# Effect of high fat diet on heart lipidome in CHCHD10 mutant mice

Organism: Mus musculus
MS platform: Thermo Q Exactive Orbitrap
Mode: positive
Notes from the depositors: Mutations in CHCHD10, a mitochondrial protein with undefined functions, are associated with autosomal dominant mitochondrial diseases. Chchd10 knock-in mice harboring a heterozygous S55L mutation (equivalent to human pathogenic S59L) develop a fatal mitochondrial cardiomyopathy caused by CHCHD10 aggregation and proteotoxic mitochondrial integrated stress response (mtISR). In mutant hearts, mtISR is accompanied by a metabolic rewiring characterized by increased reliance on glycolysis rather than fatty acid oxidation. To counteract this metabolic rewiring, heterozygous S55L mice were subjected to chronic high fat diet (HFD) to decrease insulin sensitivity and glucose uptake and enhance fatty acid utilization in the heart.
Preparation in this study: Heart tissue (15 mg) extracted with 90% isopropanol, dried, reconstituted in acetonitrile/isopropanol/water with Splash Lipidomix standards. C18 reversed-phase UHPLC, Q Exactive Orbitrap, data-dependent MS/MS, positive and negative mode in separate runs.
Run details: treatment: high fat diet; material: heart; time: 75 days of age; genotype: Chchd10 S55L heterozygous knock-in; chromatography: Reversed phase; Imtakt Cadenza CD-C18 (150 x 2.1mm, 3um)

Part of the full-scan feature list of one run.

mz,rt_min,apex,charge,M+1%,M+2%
357.2493,1.85,1.0e7,1,19,2
348.0701,1.85,6.6e6,1,10,-
357.2130,1.87,7.5e6,1,18,2
258.1099,1.87,7.0e6,1,8,-
296.0657,1.89,1.0e7,1,9,7
307.0434,2.01,4.6e7,1,11,7
263.1459,2.01,1.7e7,1,8,-
291.0695,2.01,9.8e6,1,10,-
386.2896,3.20,8.1e6,1,24,3
436.3162,3.28,1.6e7,1,28,4
421.3165,3.28,7.0e6,1,24,4
376.2587,3.30,1.3e8,1,23,3
477.3792,3.30,9.3e7,1,31,5
393.2851,3.30,7.4e7,1,22,3
463.3634,3.30,2.8e7,1,28,5
415.2108,3.46,6.8e6,1,25,4
430.2739,3.98,7.7e6,1,31,5
372.3103,4.69,6.7e6,1,23,4
416.3361,4.98,1.4e7,1,25,4
568.3388,5.02,1.5e8,1,33,7
590.3204,5.02,9.1e6,1,34,6
398.3256,5.06,6.2e6,1,22,4
448.3411,5.20,1.1e7,1,33,6
544.3387,5.24,2.8e8,1,31,6
526.2918,5.24,5.3e7,1,28,5
566.3204,5.24,2.1e7,1,29,-
582.2943,5.24,9.1e6,1,35,11
442.3517,5.28,3.6e7,1,27,4
424.3410,5.31,1.3e7,1,31,4
494.3230,5.33,6.9e6,1,29,6
543.3242,5.35,1.1e7,-,-,-
520.3390,5.37,6.7e8,1,29,5
1039.6696,5.37,2.8e7,1,55,20
1061.6519,5.37,8.3e6,1,56,-
570.3543,5.41,3.0e7,1,34,7
502.2919,5.43,3.2e7,1,29,5
282.2785,5.51,9.5e6,1,19,-
478.2920,5.55,2.5e7,1,24,5
520.3391,5.57,4.6e8,1,29,5
542.3206,5.57,6.0e7,1,28,-
